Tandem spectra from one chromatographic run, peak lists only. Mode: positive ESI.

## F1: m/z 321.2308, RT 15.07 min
peaks = [(69.069,19),(105.070,19),(119.084,36),(121.101,18),(131.085,24),(133.101,100),(145.101,51),(147.116,32),(159.117,18),(275.233,27)]

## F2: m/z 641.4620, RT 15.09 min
peaks = [(257.226,4),(275.236,25),(276.241,5),(285.223,2),(303.232,100),(304.235,20),(321.242,18),(322.244,4)]

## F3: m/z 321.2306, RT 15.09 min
peaks = [(95.086,22),(105.069,25),(119.085,46),(131.086,24),(133.101,100),(145.101,57),(147.116,31),(159.118,18),(257.225,17),(275.235,36)]

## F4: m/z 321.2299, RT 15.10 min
peaks = [(95.086,20),(105.070,23),(119.086,33),(131.086,23),(133.101,100),(145.101,52),(147.117,32),(159.119,22),(257.227,19),(275.236,31)]

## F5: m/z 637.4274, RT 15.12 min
peaks = [(257.227,6),(271.202,6),(275.236,31),(285.227,4),(299.200,13),(303.232,100),(304.233,9),(317.210,8),(321.245,16),(322.254,3)]

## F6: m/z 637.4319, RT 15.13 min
peaks = [(175.147,4),(257.229,6),(271.208,4),(275.234,26),(299.198,12),(300.220,3),(303.231,100),(304.238,7),(317.210,5),(321.241,16)]

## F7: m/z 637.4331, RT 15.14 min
peaks = [(257.223,5),(271.210,5),(275.237,31),(299.199,16),(300.202,5),(303.232,100),(304.237,11),(317.214,6),(321.241,27),(321.284,8)]

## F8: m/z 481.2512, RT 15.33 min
peaks = [(143.085,5),(145.103,3),(147.043,100),(148.050,12),(165.057,4),(177.054,13),(178.055,3),(215.173,4),(271.193,4),(464.341,4)]

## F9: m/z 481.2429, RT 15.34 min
peaks = [(147.044,100),(148.049,7),(159.119,8),(165.053,6),(171.115,6),(177.057,20),(213.162,6),(271.205,17),(272.228,6),(299.197,6)]

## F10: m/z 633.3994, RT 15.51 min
peaks = [(119.089,5),(175.148,26),(187.145,5),(253.197,11),(271.204,19),(272.223,5),(299.200,100),(300.199,27),(317.212,40),(318.207,8)]

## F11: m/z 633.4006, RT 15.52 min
peaks = [(97.065,3),(145.106,3),(175.148,26),(197.133,4),(253.193,12),(271.205,21),(299.201,100),(300.205,22),(317.211,25),(318.224,5)]

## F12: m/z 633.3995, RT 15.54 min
peaks = [(175.149,21),(219.136,5),(243.214,8),(253.199,6),(271.204,18),(299.199,100),(300.204,24),(301.212,6),(317.211,33),(318.215,9)]

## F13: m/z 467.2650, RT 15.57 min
peaks = [(131.083,7),(147.046,100),(148.050,14),(159.116,7),(165.054,11),(199.155,6),(211.148,6),(267.213,7),(285.223,25),(303.234,11)]

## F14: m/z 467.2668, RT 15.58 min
peaks = [(131.083,5),(147.044,100),(148.045,7),(165.055,18),(185.132,6),(211.145,5),(257.227,4),(267.212,8),(285.222,21),(303.232,7)]

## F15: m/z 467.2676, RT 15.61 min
peaks = [(133.102,7),(147.044,100),(148.050,8),(159.117,8),(165.052,33),(211.147,7),(267.209,9),(285.221,31),(286.225,9),(303.228,9)]

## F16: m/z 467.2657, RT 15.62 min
peaks = [(131.088,6),(145.101,6),(147.044,100),(147.109,5),(148.046,7),(165.056,17),(211.148,6),(267.218,8),(285.220,16),(303.229,6)]

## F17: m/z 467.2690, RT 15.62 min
peaks = [(81.069,9),(147.045,100),(148.047,11),(165.052,21),(173.133,8),(211.144,9),(257.226,6),(267.209,9),(285.217,23),(303.232,7)]

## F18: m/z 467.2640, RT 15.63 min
peaks = [(91.054,5),(131.084,8),(147.044,100),(148.052,8),(159.117,5),(165.057,15),(211.149,5),(267.214,11),(285.219,23),(303.233,11)]

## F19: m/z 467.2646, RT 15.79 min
peaks = [(131.082,6),(145.099,7),(147.041,100),(148.055,7),(165.054,15),(173.131,6),(197.133,6),(201.134,9),(285.220,12),(303.232,8)]

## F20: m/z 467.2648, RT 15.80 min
peaks = [(81.069,9),(119.049,9),(145.102,9),(147.045,100),(148.046,11),(158.111,8),(159.115,8),(165.053,13),(257.223,8),(285.224,28)]

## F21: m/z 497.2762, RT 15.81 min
peaks = [(85.067,12),(145.036,11),(147.114,10),(177.054,100),(184.074,16),(187.138,8),(195.061,15),(211.143,12),(285.224,24),(303.227,8)]

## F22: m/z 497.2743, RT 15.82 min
peaks = [(145.022,6),(177.054,100),(178.054,11),(184.072,13),(195.065,13),(229.160,7),(267.208,5),(285.218,20),(286.223,7),(303.234,7)]

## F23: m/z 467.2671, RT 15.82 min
peaks = [(81.068,6),(105.070,6),(147.044,100),(148.049,8),(165.054,13),(211.144,10),(267.208,6),(285.216,16),(285.263,5),(303.238,5)]

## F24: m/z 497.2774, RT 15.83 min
peaks = [(145.029,6),(177.054,100),(178.057,12),(184.073,10),(187.143,5),(195.065,7),(267.206,5),(285.218,13),(286.221,6),(303.227,7)]

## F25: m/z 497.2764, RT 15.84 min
peaks = [(145.030,9),(177.054,100),(178.058,15),(184.073,12),(185.135,5),(195.065,16),(267.208,6),(285.222,17),(286.221,7),(303.232,12)]

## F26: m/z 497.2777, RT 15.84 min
peaks = [(145.026,5),(161.097,4),(177.053,100),(178.057,16),(195.069,8),(196.070,5),(211.147,6),(267.215,5),(285.218,16),(286.221,5)]

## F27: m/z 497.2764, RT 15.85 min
peaks = [(131.085,5),(145.029,6),(177.054,100),(178.060,11),(184.079,7),(195.062,15),(267.208,5),(285.219,18),(286.228,5),(303.237,5)]

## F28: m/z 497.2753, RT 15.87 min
peaks = [(145.028,5),(145.100,5),(159.118,7),(173.131,5),(177.055,100),(178.058,13),(195.066,15),(267.211,11),(285.224,15),(303.228,6)]

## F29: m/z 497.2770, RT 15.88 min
peaks = [(131.088,5),(145.026,9),(145.099,7),(177.054,100),(178.059,11),(184.076,6),(195.062,19),(201.164,5),(285.225,18),(303.225,6)]

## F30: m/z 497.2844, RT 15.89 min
peaks = [(95.090,6),(145.031,8),(177.055,100),(178.056,13),(184.073,10),(195.066,18),(267.207,8),(285.222,22),(286.234,8),(303.235,7)]

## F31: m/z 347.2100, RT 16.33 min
peaks = [(95.086,100),(105.070,51),(119.086,58),(133.101,52),(147.117,57),(159.116,66),(187.146,53),(213.164,80),(241.196,79),(269.186,77)]

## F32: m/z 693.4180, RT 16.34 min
peaks = [(287.201,17),(297.187,12),(301.215,49),(315.196,70),(316.200,12),(329.210,69),(330.212,15),(333.207,17),(347.221,100),(348.224,20)]

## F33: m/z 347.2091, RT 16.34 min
peaks = [(95.085,100),(105.070,52),(131.086,45),(133.101,69),(145.101,48),(147.119,53),(159.118,75),(213.163,92),(241.193,85),(269.188,81)]

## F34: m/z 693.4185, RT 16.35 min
peaks = [(269.188,11),(287.202,18),(301.215,45),(315.194,76),(316.198,19),(329.211,79),(330.214,18),(333.206,17),(347.221,100),(348.225,20)]

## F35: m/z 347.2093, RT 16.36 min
peaks = [(95.085,89),(105.069,49),(133.101,59),(145.101,55),(147.116,56),(159.116,81),(187.147,50),(213.164,91),(241.192,100),(269.190,49)]

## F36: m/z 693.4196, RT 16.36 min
peaks = [(287.201,17),(297.185,12),(301.216,46),(315.196,76),(316.198,17),(329.210,85),(330.215,16),(333.207,16),(347.221,100),(348.224,23)]

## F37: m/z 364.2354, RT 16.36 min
peaks = [(95.086,55),(133.100,48),(145.099,46),(159.118,70),(213.163,73),(241.194,100),(269.189,92),(287.200,67),(297.185,62),(301.217,76)]

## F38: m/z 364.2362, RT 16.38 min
peaks = [(95.086,76),(147.115,43),(159.115,63),(175.148,43),(213.164,89),(241.194,93),(269.190,76),(287.202,68),(297.189,71),(301.215,100)]

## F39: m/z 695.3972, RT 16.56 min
peaks = [(199.145,25),(317.210,26),(599.362,33),(599.411,22),(617.380,64),(618.385,28),(645.375,48),(663.385,100),(664.382,51),(695.399,26)]

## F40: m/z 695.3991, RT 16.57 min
peaks = [(329.180,36),(335.223,33),(349.235,27),(599.369,30),(617.384,68),(618.379,43),(627.365,24),(645.385,64),(663.389,100),(664.388,26)]

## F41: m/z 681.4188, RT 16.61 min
peaks = [(303.227,26),(321.237,53),(603.402,36),(613.382,26),(621.416,23),(631.401,69),(632.395,21),(649.401,100),(650.403,50),(663.421,32)]

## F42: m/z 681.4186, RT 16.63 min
peaks = [(303.232,21),(321.242,46),(603.400,41),(604.399,18),(613.380,28),(631.401,81),(632.398,39),(649.413,100),(650.421,43),(663.430,35)]

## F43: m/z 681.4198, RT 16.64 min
peaks = [(147.080,17),(321.239,49),(603.403,28),(613.391,22),(631.395,75),(632.402,27),(649.407,100),(650.420,37),(663.428,15),(664.424,16)]

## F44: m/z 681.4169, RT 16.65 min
peaks = [(321.241,44),(603.411,45),(613.393,28),(621.411,21),(631.399,75),(632.399,44),(649.409,100),(650.410,56),(663.442,30),(664.428,20)]

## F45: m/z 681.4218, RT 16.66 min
peaks = [(321.240,43),(603.396,34),(613.385,29),(621.404,20),(631.397,64),(632.405,32),(649.406,100),(650.410,39),(663.419,29),(681.427,65)]

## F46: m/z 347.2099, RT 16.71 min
peaks = [(95.086,40),(119.085,38),(131.085,57),(133.101,100),(147.119,37),(173.132,70),(175.148,46),(219.138,53),(241.198,33),(287.200,39)]

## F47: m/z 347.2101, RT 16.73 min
peaks = [(95.086,35),(105.068,36),(119.085,41),(131.086,42),(133.101,100),(173.132,93),(175.147,61),(187.147,32),(219.137,65),(287.200,39)]

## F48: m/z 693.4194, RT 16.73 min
peaks = [(175.147,9),(219.138,6),(301.215,14),(315.194,100),(316.200,21),(329.209,43),(330.213,10),(333.206,21),(347.222,78),(348.224,15)]

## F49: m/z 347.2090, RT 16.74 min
peaks = [(95.085,35),(119.085,41),(131.085,45),(133.102,100),(145.101,35),(147.116,35),(173.132,87),(175.148,56),(219.139,59),(287.198,38)]

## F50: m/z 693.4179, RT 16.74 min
peaks = [(175.148,8),(219.137,7),(301.214,10),(315.194,100),(316.198,18),(329.211,41),(330.215,10),(333.205,17),(347.221,71),(348.224,18)]

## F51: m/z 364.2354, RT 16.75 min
peaks = [(119.085,32),(133.102,43),(145.099,19),(173.133,45),(175.148,76),(219.140,100),(241.195,26),(287.199,67),(301.218,39),(315.198,24)]

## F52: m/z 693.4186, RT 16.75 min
peaks = [(175.147,10),(219.137,7),(301.216,10),(315.195,100),(316.198,19),(329.211,44),(330.213,9),(333.205,19),(347.221,74),(348.226,16)]

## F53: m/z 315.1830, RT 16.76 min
peaks = [(91.055,30),(105.070,63),(117.069,53),(119.086,42),(131.085,84),(133.101,66),(145.102,58),(159.114,34),(173.133,100),(187.148,40)]

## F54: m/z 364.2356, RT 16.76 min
peaks = [(95.085,20),(119.084,25),(133.101,50),(173.132,42),(175.149,90),(219.139,100),(220.139,19),(287.202,79),(301.215,35),(315.199,20)]

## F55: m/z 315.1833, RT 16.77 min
peaks = [(95.086,36),(105.070,41),(107.085,33),(117.070,45),(119.085,33),(131.085,100),(133.101,56),(145.101,55),(173.133,79),(187.150,31)]

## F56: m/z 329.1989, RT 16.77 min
peaks = [(81.070,15),(91.055,25),(95.084,47),(105.071,56),(107.085,20),(119.085,42),(133.101,100),(145.100,24),(147.117,40),(175.149,34)]

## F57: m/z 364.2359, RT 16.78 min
peaks = [(133.102,53),(173.132,58),(175.148,71),(213.163,30),(219.137,100),(220.141,23),(241.194,29),(287.200,81),(301.216,44),(315.194,31)]

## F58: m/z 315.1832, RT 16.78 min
peaks = [(95.085,39),(105.069,49),(107.084,34),(117.070,43),(119.085,41),(131.086,100),(133.103,49),(145.099,67),(173.131,100),(187.146,31)]

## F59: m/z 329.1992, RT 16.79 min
peaks = [(91.054,18),(95.085,64),(105.072,40),(107.086,18),(119.086,43),(133.101,100),(145.098,20),(147.114,24),(173.131,22),(175.147,41)]

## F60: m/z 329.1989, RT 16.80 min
peaks = [(91.054,29),(95.086,66),(105.070,54),(119.085,64),(133.102,100),(145.099,26),(147.116,35),(175.146,43),(187.148,26),(213.161,26)]

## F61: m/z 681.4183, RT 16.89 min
peaks = [(303.229,18),(321.239,100),(322.241,32),(329.170,13),(603.406,13),(613.381,27),(631.397,36),(632.406,17),(649.408,39),(650.401,17)]

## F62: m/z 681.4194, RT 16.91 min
peaks = [(285.221,16),(321.243,100),(322.244,19),(329.179,14),(585.385,14),(613.385,20),(631.394,27),(632.397,15),(649.407,38),(650.409,18)]

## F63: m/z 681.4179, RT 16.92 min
peaks = [(285.221,24),(303.228,19),(321.243,100),(322.243,31),(595.364,15),(613.385,26),(631.390,44),(632.401,18),(649.407,41),(650.409,23)]

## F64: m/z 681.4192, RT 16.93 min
peaks = [(285.219,24),(321.242,100),(322.244,22),(329.173,15),(603.407,17),(613.391,20),(631.399,38),(632.407,20),(649.404,45),(650.411,18)]

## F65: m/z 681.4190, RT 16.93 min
peaks = [(303.230,19),(321.242,100),(322.246,18),(329.165,15),(603.395,14),(613.389,25),(631.397,44),(632.404,16),(649.407,43),(650.408,24)]

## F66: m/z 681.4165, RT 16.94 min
peaks = [(303.232,16),(321.241,100),(322.242,21),(329.176,13),(613.383,19),(631.393,29),(632.402,15),(649.408,35),(650.409,17),(681.421,15)]

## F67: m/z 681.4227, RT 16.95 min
peaks = [(285.219,20),(311.157,22),(321.244,100),(322.245,22),(361.202,17),(613.389,22),(631.396,35),(632.392,20),(649.407,48),(650.417,21)]

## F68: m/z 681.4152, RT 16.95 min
peaks = [(285.218,20),(303.237,18),(321.240,100),(329.179,21),(585.394,20),(613.381,15),(631.397,42),(632.399,16),(649.409,44),(650.406,16)]

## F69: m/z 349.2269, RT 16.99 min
peaks = [(97.101,23),(105.069,34),(119.086,21),(131.089,20),(133.102,100),(145.100,29),(147.120,28),(173.132,23),(175.146,21),(303.229,21)]

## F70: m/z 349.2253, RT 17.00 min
peaks = [(97.099,20),(105.071,26),(119.083,36),(133.102,100),(134.107,21),(147.115,39),(173.130,26),(175.147,20),(289.215,32),(303.230,34)]

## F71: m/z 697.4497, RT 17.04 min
peaks = [(303.231,49),(304.236,16),(315.196,14),(317.210,11),(329.202,12),(331.227,91),(332.227,46),(347.226,11),(349.237,100),(350.244,21)]

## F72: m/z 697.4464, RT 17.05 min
peaks = [(271.206,14),(303.230,38),(304.236,19),(315.191,13),(317.226,11),(331.226,100),(332.229,34),(333.231,9),(349.236,75),(350.238,38)]

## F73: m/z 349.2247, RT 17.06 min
peaks = [(95.087,13),(97.102,26),(105.068,21),(119.086,31),(133.102,100),(134.104,14),(145.103,26),(147.117,28),(271.205,18),(303.233,38)]

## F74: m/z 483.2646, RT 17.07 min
peaks = [(83.090,7),(117.075,6),(119.097,10),(147.035,7),(147.125,13),(163.039,100),(164.044,9),(181.050,36),(267.201,5),(303.243,11)]

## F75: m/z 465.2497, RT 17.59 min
peaks = [(131.084,18),(147.047,16),(173.095,38),(173.128,32),(201.129,18),(201.172,19),(219.139,100),(231.099,19),(419.258,47),(420.271,16)]

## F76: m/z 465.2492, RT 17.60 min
peaks = [(131.084,20),(165.053,21),(173.094,34),(173.132,37),(177.090,18),(201.128,24),(219.138,100),(220.143,28),(301.220,22),(419.251,65)]

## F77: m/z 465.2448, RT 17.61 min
peaks = [(131.086,28),(147.045,31),(165.051,37),(173.094,50),(173.133,32),(187.146,26),(201.163,26),(219.136,100),(419.259,64),(420.259,35)]

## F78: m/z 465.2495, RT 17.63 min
peaks = [(95.083,24),(145.102,22),(147.042,100),(165.053,34),(173.093,33),(173.129,30),(187.148,43),(219.137,53),(255.211,34),(419.261,51)]

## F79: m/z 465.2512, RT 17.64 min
peaks = [(133.103,17),(145.101,22),(147.044,100),(147.115,22),(165.054,43),(173.100,21),(187.146,46),(219.137,37),(255.213,22),(419.258,29)]

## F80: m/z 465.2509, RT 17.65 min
peaks = [(131.089,15),(147.044,100),(147.118,17),(159.116,17),(165.053,42),(187.147,61),(219.135,33),(255.210,29),(301.213,16),(419.263,21)]

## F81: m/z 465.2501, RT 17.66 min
peaks = [(95.088,18),(145.100,28),(147.042,100),(147.118,22),(165.055,59),(173.128,26),(187.144,52),(219.136,32),(255.212,28),(419.248,23)]

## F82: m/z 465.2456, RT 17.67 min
peaks = [(107.085,15),(145.103,20),(147.044,100),(147.117,28),(161.128,16),(165.055,61),(187.150,66),(219.142,16),(255.208,34),(301.212,16)]

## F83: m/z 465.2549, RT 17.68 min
peaks = [(95.086,22),(107.088,20),(131.089,18),(145.105,22),(147.043,100),(147.118,20),(165.054,49),(187.150,60),(255.211,31),(419.259,18)]

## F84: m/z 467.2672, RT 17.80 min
peaks = [(133.106,17),(145.099,9),(147.044,100),(147.116,24),(148.049,22),(161.136,9),(165.052,42),(267.205,11),(303.234,23),(304.237,11)]

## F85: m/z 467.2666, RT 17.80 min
peaks = [(95.086,8),(119.085,6),(121.100,6),(133.099,13),(147.043,100),(147.117,17),(148.045,8),(165.054,23),(201.171,5),(303.234,21)]

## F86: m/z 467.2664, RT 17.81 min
peaks = [(91.056,5),(133.100,16),(145.099,6),(147.043,100),(147.117,13),(148.047,8),(161.131,5),(165.053,34),(303.236,15),(304.229,6)]

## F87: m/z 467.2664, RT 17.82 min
peaks = [(95.086,6),(133.101,14),(145.102,5),(147.044,100),(147.116,16),(148.047,11),(161.130,10),(165.054,29),(166.060,4),(303.233,19)]

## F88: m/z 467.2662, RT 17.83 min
peaks = [(105.070,4),(119.051,6),(133.100,8),(147.044,100),(147.116,20),(148.049,10),(161.135,5),(165.053,31),(303.234,17),(304.238,6)]

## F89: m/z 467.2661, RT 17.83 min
peaks = [(95.084,4),(119.085,4),(133.102,10),(147.044,100),(147.117,13),(148.045,7),(161.131,5),(165.053,26),(303.232,17),(304.234,4)]

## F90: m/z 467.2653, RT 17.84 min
peaks = [(107.084,6),(119.084,6),(133.101,12),(135.116,5),(147.044,100),(147.115,16),(148.046,8),(161.132,6),(165.055,29),(303.229,24)]

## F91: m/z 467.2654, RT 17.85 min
peaks = [(95.088,5),(119.050,5),(133.101,12),(135.114,5),(147.044,100),(147.116,15),(148.047,12),(161.128,7),(165.055,31),(303.228,21)]

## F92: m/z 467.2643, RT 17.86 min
peaks = [(95.085,5),(109.102,6),(121.100,6),(133.100,11),(147.043,100),(147.117,13),(148.052,9),(165.054,29),(166.059,5),(303.233,19)]

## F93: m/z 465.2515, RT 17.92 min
peaks = [(147.046,33),(165.057,39),(173.093,55),(173.133,73),(201.127,20),(201.163,19),(219.138,100),(419.257,55),(419.312,22),(420.267,24)]

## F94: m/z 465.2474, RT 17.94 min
peaks = [(131.085,21),(145.101,17),(147.045,40),(165.053,25),(173.096,54),(173.132,62),(177.090,18),(219.139,100),(419.260,62),(420.258,27)]

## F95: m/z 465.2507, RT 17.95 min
peaks = [(131.081,18),(147.045,55),(165.052,46),(173.095,45),(173.132,69),(177.090,27),(219.139,100),(220.142,18),(245.153,15),(419.256,47)]

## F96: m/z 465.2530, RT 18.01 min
peaks = [(95.084,18),(105.070,27),(131.083,25),(145.099,27),(147.043,100),(165.051,33),(187.148,95),(219.137,25),(301.218,19),(419.256,19)]

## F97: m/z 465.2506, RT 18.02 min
peaks = [(105.069,16),(131.085,15),(147.044,100),(147.115,21),(165.053,34),(173.127,14),(187.147,73),(219.136,14),(255.205,16),(301.213,12)]

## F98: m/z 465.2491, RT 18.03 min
peaks = [(105.068,20),(131.087,25),(147.045,85),(147.115,20),(148.045,12),(159.118,13),(165.056,34),(187.146,100),(188.149,18),(255.211,14)]

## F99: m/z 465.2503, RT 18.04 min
peaks = [(105.070,19),(131.086,21),(145.103,19),(147.045,100),(147.118,22),(159.115,19),(165.054,50),(187.146,96),(188.154,12),(255.211,16)]

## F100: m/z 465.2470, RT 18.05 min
peaks = [(105.070,19),(131.086,16),(145.100,17),(147.044,100),(147.118,15),(148.045,14),(165.054,56),(187.148,96),(188.151,24),(255.212,14)]

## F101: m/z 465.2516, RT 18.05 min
peaks = [(95.085,13),(105.069,14),(119.082,16),(131.085,20),(145.101,14),(147.045,100),(165.054,38),(187.150,75),(188.153,19),(255.209,17)]

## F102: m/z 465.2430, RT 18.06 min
peaks = [(95.085,15),(105.070,16),(131.087,20),(145.101,18),(147.043,100),(165.053,45),(187.149,87),(188.150,17),(255.207,15),(301.216,15)]

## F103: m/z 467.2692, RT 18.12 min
peaks = [(133.096,7),(147.042,100),(147.116,12),(148.050,7),(165.053,24),(173.091,9),(187.149,10),(257.226,11),(303.231,6),(419.263,6)]

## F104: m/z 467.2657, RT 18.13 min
peaks = [(105.068,9),(147.044,100),(147.115,7),(148.049,12),(159.113,6),(165.055,24),(187.151,10),(257.223,11),(258.240,6),(303.232,9)]

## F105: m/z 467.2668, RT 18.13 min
peaks = [(109.104,4),(133.100,8),(145.100,5),(147.043,100),(147.117,8),(148.046,12),(165.056,28),(187.147,7),(257.228,5),(303.228,7)]

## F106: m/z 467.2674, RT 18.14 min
peaks = [(131.084,5),(133.099,5),(147.044,100),(147.114,7),(148.047,11),(165.055,24),(187.150,9),(257.227,7),(303.229,5),(421.269,6)]

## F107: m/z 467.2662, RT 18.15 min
peaks = [(133.101,4),(145.104,4),(147.043,100),(147.114,5),(148.047,12),(159.120,5),(165.055,22),(257.226,5),(303.232,8),(421.268,4)]

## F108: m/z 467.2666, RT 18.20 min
peaks = [(91.053,4),(105.069,4),(119.048,5),(119.084,7),(145.103,7),(147.044,100),(147.115,14),(148.046,12),(165.053,30),(303.232,9)]

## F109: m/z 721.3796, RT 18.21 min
peaks = [(311.163,56),(329.173,100),(361.200,52),(611.334,36),(629.345,55),(639.334,42),(643.358,28),(657.342,86),(658.342,44),(689.368,36)]

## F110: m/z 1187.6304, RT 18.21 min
peaks = [(144.851,4),(147.042,15),(165.058,4),(361.202,8),(467.280,100),(468.282,20),(469.289,7),(721.393,19),(722.392,16),(723.397,5)]

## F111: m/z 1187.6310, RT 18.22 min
peaks = [(147.044,16),(449.270,6),(467.279,100),(468.283,44),(469.285,4),(689.416,4),(721.390,24),(721.490,8),(722.405,12),(832.027,4)]

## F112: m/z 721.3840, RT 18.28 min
peaks = [(311.159,34),(329.175,100),(347.182,26),(361.201,45),(611.331,23),(629.344,25),(639.336,45),(657.345,66),(658.340,33),(671.403,21)]

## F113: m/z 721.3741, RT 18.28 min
peaks = [(311.164,48),(329.174,100),(330.180,32),(361.203,47),(629.357,42),(639.339,57),(657.345,86),(658.345,39),(661.363,36),(689.362,35)]

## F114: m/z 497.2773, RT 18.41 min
peaks = [(89.045,4),(145.027,11),(175.151,4),(177.056,100),(178.055,11),(179.139,3),(187.151,4),(195.070,9),(257.215,4),(259.272,3)]

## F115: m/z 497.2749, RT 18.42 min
peaks = [(133.100,8),(145.028,6),(145.103,5),(177.054,100),(178.058,11),(195.066,21),(257.223,6),(285.235,5),(450.272,4),(451.290,5)]

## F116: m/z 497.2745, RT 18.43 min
peaks = [(145.028,4),(145.101,3),(177.055,100),(178.058,10),(195.065,15),(247.164,2),(257.229,5),(303.227,2)]

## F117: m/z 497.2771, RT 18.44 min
peaks = [(133.100,2),(145.031,3),(145.104,3),(177.055,100),(178.059,13),(187.150,2),(195.062,12),(196.066,3),(201.163,2),(257.221,4)]

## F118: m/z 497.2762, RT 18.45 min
peaks = [(119.083,2),(145.028,6),(177.054,100),(177.170,2),(178.059,12),(195.064,12),(257.223,4),(303.225,2),(451.276,3),(452.295,2)]

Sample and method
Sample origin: Eremophila incisa
Instrument: micrOTOF-Q II
Preparation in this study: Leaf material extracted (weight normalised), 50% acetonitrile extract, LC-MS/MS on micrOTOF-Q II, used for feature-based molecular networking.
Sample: phylogenetic clade: h12; material: leaf extract; setting: eremean
Title: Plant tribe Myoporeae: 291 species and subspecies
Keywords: Eremophila, Scrophulariaceae, Myoporeae, diterpenoid, serrulatane, viscidane
